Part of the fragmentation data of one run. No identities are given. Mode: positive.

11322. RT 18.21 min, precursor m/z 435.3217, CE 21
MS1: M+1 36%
Big peaks, >30%: 435.325. Mid-size peaks, 5-30%: 50.909 71.989 108.937 190.889 248.027 302.265 348.258.

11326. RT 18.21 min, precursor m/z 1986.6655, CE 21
Big peaks, >30%: 331.131 474.135 609.871 1010.418 1081.870 1331.255 1388.754 1540.505 1558.543 1775.890.

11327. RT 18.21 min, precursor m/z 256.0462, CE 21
Big peaks, >30%: 194.009 256.046. Mid-size peaks, 5-30%: 125.107.

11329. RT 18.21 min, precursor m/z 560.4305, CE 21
Big peaks, >30%: 71.040 101.059 108.903 137.165 170.154 388.725.

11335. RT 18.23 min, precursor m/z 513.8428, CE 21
Big peaks, >30%: 203.085. Mid-size peaks, 5-30%: 103.908 169.145 222.079 471.798 482.345.

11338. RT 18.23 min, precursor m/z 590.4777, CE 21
Big peaks, >30%: 102.128. Mid-size peaks, 5-30%: 66.998 67.077 97.949 152.135 352.380.

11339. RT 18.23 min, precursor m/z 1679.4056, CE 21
Big peaks, >30%: 188.361 188.557 388.141 533.807 1014.039 1060.017.

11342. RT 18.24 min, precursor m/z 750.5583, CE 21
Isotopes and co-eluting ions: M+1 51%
Big peaks, >30%: 88.112 750.558.

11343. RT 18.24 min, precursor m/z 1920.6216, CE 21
Big peaks, >30%: 152.101 177.299 271.622 302.694 440.178 792.194 1075.434 1158.976.

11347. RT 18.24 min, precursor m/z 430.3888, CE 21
Big peaks, >30%: 158.964. Mid-size peaks, 5-30%: 50.015 60.081 64.977 98.984 100.891 165.083 311.294 403.407 430.390.

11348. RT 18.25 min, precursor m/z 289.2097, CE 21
Big peaks, >30%: 88.112. Mid-size peaks, 5-30%: 88.927 99.899 102.882 202.066 250.887.

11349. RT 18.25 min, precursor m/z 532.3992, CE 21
Big peaks, >30%: 142.123. Mid-size peaks, 5-30%: 58.268 60.191 62.452 63.953 80.829 95.394 140.644 191.585 319.604.

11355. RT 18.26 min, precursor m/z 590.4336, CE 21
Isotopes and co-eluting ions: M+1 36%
Big peaks, >30%: 102.128. Mid-size peaks, 5-30%: 88.000 188.209 483.855.

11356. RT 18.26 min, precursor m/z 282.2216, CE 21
Big peaks, >30%: 282.222. Small peaks, <5%: 68.031 72.981 81.089 102.925 128.962 152.967 159.120 165.137.

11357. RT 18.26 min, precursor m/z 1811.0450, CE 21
Big peaks, >30%: 165.565 278.782 289.204 409.719 518.435 588.784 1688.038.

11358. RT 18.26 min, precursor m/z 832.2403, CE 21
Big peaks, >30%: 355.070 832.238. Mid-size peaks, 5-30%: 138.018 155.145 212.907 221.085 281.052 299.062 341.019 359.029.

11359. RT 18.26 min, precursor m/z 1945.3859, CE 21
Big peaks, >30%: 155.254 202.086 234.013 261.247 346.334 624.880 1004.960 1195.341.

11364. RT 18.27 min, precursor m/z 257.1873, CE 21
Big peaks, >30%: 257.187. Small peaks, <5%: 68.079 130.982 195.012 222.026.

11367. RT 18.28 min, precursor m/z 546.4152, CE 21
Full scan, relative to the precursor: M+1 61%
Big peaks, >30%: 156.138 269.030 281.902 422.199 427.664.

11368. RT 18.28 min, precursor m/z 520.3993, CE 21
Big peaks, >30%: 102.127 102.890 159.856 234.914 341.753 441.435.

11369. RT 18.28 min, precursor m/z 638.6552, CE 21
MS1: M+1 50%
Big peaks, >30%: 102.128. Mid-size peaks, 5-30%: 103.131 538.539 566.571.

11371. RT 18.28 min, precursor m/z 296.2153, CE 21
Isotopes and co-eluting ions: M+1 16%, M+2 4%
Big peaks, >30%: 207.186 296.215. Mid-size peaks, 5-30%: 125.107.

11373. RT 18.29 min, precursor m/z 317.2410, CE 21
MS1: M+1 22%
Big peaks, >30%: 102.128. Mid-size peaks, 5-30%: 79.017 91.959 112.129 114.141 193.152 255.180 293.857.

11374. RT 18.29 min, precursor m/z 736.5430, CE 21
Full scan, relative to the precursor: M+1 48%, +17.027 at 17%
Big peaks, >30%: 736.542. Mid-size peaks, 5-30%: 551.328 607.391 663.455. Small peaks, <5%: 126.162 201.166 286.288 357.973 495.264 711.453.

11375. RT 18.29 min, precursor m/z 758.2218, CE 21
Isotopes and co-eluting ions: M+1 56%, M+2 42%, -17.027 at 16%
Big peaks, >30%: 149.045 225.043 281.051 299.062 300.062 355.071 359.028 360.029 430.090 504.108.

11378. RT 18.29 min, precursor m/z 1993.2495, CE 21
Big peaks, >30%: 191.042 203.050 470.221 515.661 617.944 653.382 805.054.

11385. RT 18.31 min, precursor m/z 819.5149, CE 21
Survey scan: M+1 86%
Big peaks, >30%: 89.950 156.175 195.039 745.399.

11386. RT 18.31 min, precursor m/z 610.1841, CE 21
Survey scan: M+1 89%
Big peaks, >30%: 355.069 610.185. Mid-size peaks, 5-30%: 77.111 111.933 124.052 143.154 187.120 228.045.

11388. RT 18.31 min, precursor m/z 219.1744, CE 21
Big peaks, >30%: 219.174. Small peaks, <5%: 56.011 153.170 177.092 185.838.

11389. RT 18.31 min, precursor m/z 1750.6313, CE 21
Big peaks, >30%: 178.605 191.946 257.923 724.994 1133.725 1184.813 1487.207 1596.037.

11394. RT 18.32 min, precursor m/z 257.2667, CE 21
Big peaks, >30%: 257.267. Small peaks, <5%: 63.929 195.013 240.088.

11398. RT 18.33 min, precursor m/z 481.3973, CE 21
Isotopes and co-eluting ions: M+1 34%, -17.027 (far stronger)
Big peaks, >30%: 88.112 318.793 363.789 381.800 422.840. Mid-size peaks, 5-30%: 103.109 283.990 325.771 447.370 448.089.

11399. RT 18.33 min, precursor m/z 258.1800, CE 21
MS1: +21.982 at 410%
Big peaks, >30%: 258.179. Mid-size peaks, 5-30%: 196.005. Small peaks, <5%: 50.929 95.866 95.910 109.935 147.065 228.192.

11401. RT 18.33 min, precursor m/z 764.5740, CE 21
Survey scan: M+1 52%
Big peaks, >30%: 102.128 764.574.

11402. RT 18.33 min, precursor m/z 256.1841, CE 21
Big peaks, >30%: 256.184. Small peaks, <5%: 88.076 125.107 194.009.

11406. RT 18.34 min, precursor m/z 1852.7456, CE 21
Big peaks, >30%: 180.839 243.138 248.626 253.167 285.743 420.112.

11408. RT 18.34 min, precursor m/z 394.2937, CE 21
Big peaks, >30%: 70.020 150.027 209.118 257.902 294.235 394.298.

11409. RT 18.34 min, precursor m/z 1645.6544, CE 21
Big peaks, >30%: 170.700 311.521 370.117 479.421 537.961 756.089 872.153 1003.900 1054.893 1208.571.

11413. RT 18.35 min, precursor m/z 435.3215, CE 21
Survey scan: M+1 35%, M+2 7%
Big peaks, >30%: 76.103 87.933 157.002 166.905 346.890 435.326.

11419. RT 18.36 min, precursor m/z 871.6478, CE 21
Big peaks, >30%: 209.201. Mid-size peaks, 5-30%: 144.975 436.926 643.047 767.284.

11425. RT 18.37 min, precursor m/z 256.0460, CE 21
Big peaks, >30%: 194.009 256.046. Mid-size peaks, 5-30%: 125.107 157.079.

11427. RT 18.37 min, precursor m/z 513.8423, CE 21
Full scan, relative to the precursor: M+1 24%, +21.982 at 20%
Big peaks, >30%: 61.075 64.078 117.069 196.763 259.079 334.786 407.204 408.786 471.799 493.201.

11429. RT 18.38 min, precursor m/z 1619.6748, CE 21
Big peaks, >30%: 173.906 202.066 251.563 273.901 468.736 1057.501.

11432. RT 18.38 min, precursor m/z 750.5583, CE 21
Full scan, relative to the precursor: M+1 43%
Big peaks, >30%: 88.112 750.558.

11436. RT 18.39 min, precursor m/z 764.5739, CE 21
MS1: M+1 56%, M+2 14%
Big peaks, >30%: 102.128 103.131. Mid-size peaks, 5-30%: 162.960 398.333.

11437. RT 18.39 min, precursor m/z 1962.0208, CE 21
Big peaks, >30%: 203.085. Mid-size peaks, 5-30%: 167.101 267.982 321.622 347.222 349.806 419.503 675.176 759.763 989.958.

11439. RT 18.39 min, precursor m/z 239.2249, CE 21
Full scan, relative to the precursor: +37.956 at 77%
Big peaks, >30%: 102.128. Mid-size peaks, 5-30%: 89.060.

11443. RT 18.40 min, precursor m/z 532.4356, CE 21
Big peaks, >30%: 60.265 66.141 142.123. Mid-size peaks, 5-30%: 59.956 85.163 103.673 136.236 145.253 229.399 469.491.

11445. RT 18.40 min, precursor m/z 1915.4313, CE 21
Big peaks, >30%: 164.284 170.556 179.254 180.994 192.174 302.711 332.574 542.106 717.910 771.450.

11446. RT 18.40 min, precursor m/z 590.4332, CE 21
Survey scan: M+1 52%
Big peaks, >30%: 102.128. Mid-size peaks, 5-30%: 67.903 68.965 243.204 537.969 590.433.

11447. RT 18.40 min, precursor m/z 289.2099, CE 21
Big peaks, >30%: 88.112. Mid-size peaks, 5-30%: 53.889 58.744 67.680 86.735 94.200 120.267 171.734 184.674 185.541.

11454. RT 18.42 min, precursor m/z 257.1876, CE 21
Big peaks, >30%: 257.187. Small peaks, <5%: 57.970 85.944 174.106 195.013 196.005 202.845.

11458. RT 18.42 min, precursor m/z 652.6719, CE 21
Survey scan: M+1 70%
Big peaks, >30%: 88.112 652.671. Mid-size peaks, 5-30%: 76.912 137.886 565.564 632.451.

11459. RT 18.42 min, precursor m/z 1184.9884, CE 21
Big peaks, >30%: 215.865 241.043 288.918 511.186 632.452 675.999 770.715 792.704 911.655 915.621.

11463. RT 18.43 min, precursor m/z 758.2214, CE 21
Big peaks, >30%: 758.221. Mid-size peaks, 5-30%: 149.045 281.051 299.062 341.018 355.069 359.029 415.038 429.088 503.108.

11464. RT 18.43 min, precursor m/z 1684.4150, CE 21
Big peaks, >30%: 226.681 277.857 282.493 352.897 354.956 464.397 662.748 700.872 1187.885.

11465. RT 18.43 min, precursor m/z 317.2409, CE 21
Big peaks, >30%: 102.128. Mid-size peaks, 5-30%: 78.976 101.004 102.885 236.728.

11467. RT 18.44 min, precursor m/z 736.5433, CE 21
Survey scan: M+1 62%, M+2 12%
Big peaks, >30%: 736.542. Mid-size peaks, 5-30%: 551.329 607.389 663.451. Small peaks, <5%: 78.017 78.041 343.703 530.277 636.045.

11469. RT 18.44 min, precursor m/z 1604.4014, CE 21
Big peaks, >30%: 291.353 350.552 405.326 507.993 509.481 1137.589 1499.822 1586.135.

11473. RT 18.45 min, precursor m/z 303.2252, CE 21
Big peaks, >30%: 102.128. Mid-size peaks, 5-30%: 88.112 183.021.

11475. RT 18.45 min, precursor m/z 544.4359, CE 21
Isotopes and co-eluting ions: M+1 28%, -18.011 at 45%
Big peaks, >30%: 65.909 140.037 158.964 227.083 246.120 494.248.

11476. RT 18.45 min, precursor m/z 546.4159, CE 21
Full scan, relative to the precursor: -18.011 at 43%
Big peaks, >30%: 102.128 156.138 157.856 229.082 280.796 283.108 363.341 444.766 450.336 492.939.

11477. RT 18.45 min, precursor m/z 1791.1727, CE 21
Big peaks, >30%: 156.170 199.466 246.322 289.491 311.059 490.615 571.022 756.203.

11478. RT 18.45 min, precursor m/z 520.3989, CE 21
Big peaks, >30%: 64.905 96.989 99.118 231.775 317.834.

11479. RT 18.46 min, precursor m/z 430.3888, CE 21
Big peaks, >30%: 158.964. Mid-size peaks, 5-30%: 57.048 60.081 64.977 182.077 298.036 334.914 346.776 393.322 430.389.

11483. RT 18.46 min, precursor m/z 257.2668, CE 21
Big peaks, >30%: 257.267. Small peaks, <5%: 50.031 95.907 102.085 115.134 195.013 196.005 231.007.

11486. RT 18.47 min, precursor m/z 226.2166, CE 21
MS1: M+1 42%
Big peaks, >30%: 226.217. Mid-size peaks, 5-30%: 100.112 126.128 154.159. Small peaks, <5%: 86.096 98.078 100.924 102.128 184.170 221.086.

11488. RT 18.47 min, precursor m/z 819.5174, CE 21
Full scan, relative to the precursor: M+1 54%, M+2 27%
Big peaks, >30%: 94.874 156.174 228.836 583.955 594.591 727.072.

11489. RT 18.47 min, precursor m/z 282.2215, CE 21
Big peaks, >30%: 282.222. Mid-size peaks, 5-30%: 202.066. Small peaks, <5%: 128.936 143.825 194.971.

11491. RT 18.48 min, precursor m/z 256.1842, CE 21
Big peaks, >30%: 256.184. Small peaks, <5%: 125.107 194.009.

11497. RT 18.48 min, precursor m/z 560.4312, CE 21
Big peaks, >30%: 144.959 152.123 167.025 170.154 270.754 289.692 374.202 412.166.

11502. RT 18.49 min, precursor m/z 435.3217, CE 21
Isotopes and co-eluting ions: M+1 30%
Big peaks, >30%: 82.933 114.931 117.882 193.963 435.325. Mid-size peaks, 5-30%: 56.918 369.965.

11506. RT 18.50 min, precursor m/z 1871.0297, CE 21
Big peaks, >30%: 159.166 162.429 243.582 303.209 348.204 375.766 1178.672.

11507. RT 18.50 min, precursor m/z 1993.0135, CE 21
Big peaks, >30%: 366.314 554.177 1271.472.

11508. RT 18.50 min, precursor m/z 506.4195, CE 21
Big peaks, >30%: 73.058 81.063 102.127 130.049 388.695 393.050.

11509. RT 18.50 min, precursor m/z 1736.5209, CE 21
Big peaks, >30%: 231.225 257.750 401.303 543.715 924.057 1397.697.

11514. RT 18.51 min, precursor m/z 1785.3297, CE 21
Big peaks, >30%: 151.568 180.256 208.656 377.635 424.729 578.825 1030.213 1672.033 1685.451 1775.965.

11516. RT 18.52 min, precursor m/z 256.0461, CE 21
Big peaks, >30%: 194.009 256.046. Mid-size peaks, 5-30%: 125.107.

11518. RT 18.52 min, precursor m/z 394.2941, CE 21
Big peaks, >30%: 149.023 150.026 152.808 195.123 209.117 287.963 295.936.

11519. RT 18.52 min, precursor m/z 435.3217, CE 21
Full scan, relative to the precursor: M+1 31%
Big peaks, >30%: 104.027 295.768 306.866 378.267 391.287 431.930.

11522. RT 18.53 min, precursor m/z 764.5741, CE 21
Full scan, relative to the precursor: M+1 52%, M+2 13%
Big peaks, >30%: 102.128 764.574.

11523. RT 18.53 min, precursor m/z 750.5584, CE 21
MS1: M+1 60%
Big peaks, >30%: 88.112 750.558.

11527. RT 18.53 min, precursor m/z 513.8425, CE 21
Big peaks, >30%: 59.882 60.673 67.515 103.845 147.355 270.870 471.795.

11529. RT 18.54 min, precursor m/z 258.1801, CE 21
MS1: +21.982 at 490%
Big peaks, >30%: 258.179. Mid-size peaks, 5-30%: 196.004. Small peaks, <5%: 173.880.

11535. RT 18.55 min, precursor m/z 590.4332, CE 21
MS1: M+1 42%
Big peaks, >30%: 102.128. Mid-size peaks, 5-30%: 72.952 93.877 96.907 97.942 109.842 128.015 131.117 483.096 590.432.

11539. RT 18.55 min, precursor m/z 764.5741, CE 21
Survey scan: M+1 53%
Big peaks, >30%: 102.128 103.131. Mid-size peaks, 5-30%: 167.067 198.807 475.002 624.880 691.671.

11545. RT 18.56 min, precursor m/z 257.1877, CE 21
Big peaks, >30%: 257.188. Small peaks, <5%: 109.149 193.781 195.013 196.006 252.804.

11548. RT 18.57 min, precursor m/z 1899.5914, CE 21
Big peaks, >30%: 151.829 198.806 219.071 305.019 399.182 478.272 814.842 1117.341 1838.951.

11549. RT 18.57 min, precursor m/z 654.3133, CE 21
Big peaks, >30%: 88.112. Mid-size peaks, 5-30%: 288.714 312.935 342.124 368.866 443.020 597.282.

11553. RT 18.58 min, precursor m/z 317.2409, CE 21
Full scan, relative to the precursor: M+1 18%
Big peaks, >30%: 102.128. Mid-size peaks, 5-30%: 53.036 58.995 91.939 167.950 190.104 206.136 287.307.

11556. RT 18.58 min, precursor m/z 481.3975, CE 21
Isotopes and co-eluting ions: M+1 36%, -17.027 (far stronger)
Big peaks, >30%: 363.789 381.800 422.838. Mid-size peaks, 5-30%: 173.080 283.175 318.792 327.104 396.018 440.850 465.381.

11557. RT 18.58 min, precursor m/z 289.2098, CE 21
Big peaks, >30%: 88.112. Mid-size peaks, 5-30%: 58.096 67.170 83.465 108.901 122.404 218.205 229.579.

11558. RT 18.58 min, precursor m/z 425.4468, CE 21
Big peaks, >30%: 50.978 64.978 124.038 137.944 139.829 217.818 222.040 359.810 383.803 392.172.

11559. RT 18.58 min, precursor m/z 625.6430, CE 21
Big peaks, >30%: 88.112 513.257 625.638. Mid-size peaks, 5-30%: 89.116 143.979 147.151 467.066 546.344 565.726 569.320.

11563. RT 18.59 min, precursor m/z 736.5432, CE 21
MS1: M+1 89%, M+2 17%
Big peaks, >30%: 736.542. Mid-size peaks, 5-30%: 495.263 551.329 607.389 663.452. Small peaks, <5%: 81.006 98.860 499.601 648.664.

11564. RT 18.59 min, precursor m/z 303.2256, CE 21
Big peaks, >30%: 102.128. Mid-size peaks, 5-30%: 88.112 250.741.

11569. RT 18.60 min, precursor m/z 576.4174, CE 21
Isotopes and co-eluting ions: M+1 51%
Big peaks, >30%: 88.112 102.128 111.933 130.080 405.313. Mid-size peaks, 5-30%: 286.977.

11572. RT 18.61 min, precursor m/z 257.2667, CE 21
Big peaks, >30%: 257.267. Small peaks, <5%: 103.911 137.848 168.842 173.029 195.013 202.065.

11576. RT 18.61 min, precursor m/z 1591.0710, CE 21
Big peaks, >30%: 158.082 170.273 244.019 252.322 335.562 364.077 440.938 494.748 830.704 1087.020.

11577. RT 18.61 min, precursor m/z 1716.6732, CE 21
Big peaks, >30%: 156.436 157.614 195.050 237.863 504.989 615.331 796.836 945.195 1563.190.

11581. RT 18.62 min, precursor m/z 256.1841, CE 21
Big peaks, >30%: 256.184. Small peaks, <5%: 125.107 157.079 194.009.

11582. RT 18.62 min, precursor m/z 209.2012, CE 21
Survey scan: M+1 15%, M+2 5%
Big peaks, >30%: 209.201. Small peaks, <5%: 149.023 167.034.

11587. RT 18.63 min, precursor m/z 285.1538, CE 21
Big peaks, >30%: 116.966 159.013 201.060 243.106 285.154. Mid-size peaks, 5-30%: 105.880 155.085 241.091 260.074.

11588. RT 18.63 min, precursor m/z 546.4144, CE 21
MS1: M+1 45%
Big peaks, >30%: 156.138. Mid-size peaks, 5-30%: 64.978 425.844 449.187 506.835.

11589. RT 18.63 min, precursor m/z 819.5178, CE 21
Big peaks, >30%: 124.100 156.138 156.175 197.210 202.814 251.162 371.763 454.008 624.852.

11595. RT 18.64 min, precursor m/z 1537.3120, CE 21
Big peaks, >30%: 151.292 189.893 205.578 223.684 229.140 345.465 480.677 568.509 771.135 1057.886.

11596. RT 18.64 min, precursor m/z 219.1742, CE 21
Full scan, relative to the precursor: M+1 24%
Big peaks, >30%: 219.174. Small peaks, <5%: 161.816.

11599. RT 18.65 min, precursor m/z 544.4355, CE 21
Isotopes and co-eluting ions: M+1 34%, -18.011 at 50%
Big peaks, >30%: 80.007 112.963 227.083 281.191 290.942 350.028 412.005 464.298 494.676 496.924.

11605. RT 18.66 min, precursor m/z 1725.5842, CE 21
Big peaks, >30%: 158.990 202.089 679.149 1130.132 1673.758.

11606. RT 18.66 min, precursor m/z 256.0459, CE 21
Big peaks, >30%: 194.009 256.046. Mid-size peaks, 5-30%: 125.107.

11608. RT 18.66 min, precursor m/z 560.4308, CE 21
Big peaks, >30%: 92.029 116.077 170.154 202.947 339.387 358.686 392.844 441.893 475.230.

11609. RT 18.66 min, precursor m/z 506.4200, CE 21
Big peaks, >30%: 56.057 102.128 123.004 205.757 264.325 287.985 353.156 366.867 414.906.

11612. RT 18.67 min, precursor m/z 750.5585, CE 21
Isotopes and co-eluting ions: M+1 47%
Big peaks, >30%: 88.112 750.558.

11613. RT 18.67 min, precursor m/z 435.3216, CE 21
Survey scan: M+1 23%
Big peaks, >30%: 435.326. Mid-size peaks, 5-30%: 52.943 68.988 102.875 106.121 110.078 113.856 162.185 246.863 263.725.

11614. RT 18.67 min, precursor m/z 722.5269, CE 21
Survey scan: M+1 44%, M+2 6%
Big peaks, >30%: 663.453 722.527. Mid-size peaks, 5-30%: 495.266 551.328 607.391. Small peaks, <5%: 128.902 217.979 266.785 433.392 695.455.

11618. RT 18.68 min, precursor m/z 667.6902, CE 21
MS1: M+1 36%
Big peaks, >30%: 102.128. Mid-size peaks, 5-30%: 103.131 188.963 249.251 309.736 380.691 451.943 521.887 643.587 667.691.

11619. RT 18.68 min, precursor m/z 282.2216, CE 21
Big peaks, >30%: 282.222. Small peaks, <5%: 228.206 268.091.

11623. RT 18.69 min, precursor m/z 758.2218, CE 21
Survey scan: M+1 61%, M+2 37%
Big peaks, >30%: 758.223. Mid-size peaks, 5-30%: 149.045 281.051 299.061 341.018 355.070 359.029 415.037 429.090 503.108.

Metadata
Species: Homo sapiens; human cytomegalovirus
Acquired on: Thermo Orbitrap Exploris 240
Sample: time: 72 hours post infection; material: cultured primary fibroblast cells; strain: primary human foreskin fibroblasts (HFF); treatment: HCMV infection with vehicle (water); method: positive mode, reversed phase C18; dna synthesis inhibtor: H20 Time
Dataset: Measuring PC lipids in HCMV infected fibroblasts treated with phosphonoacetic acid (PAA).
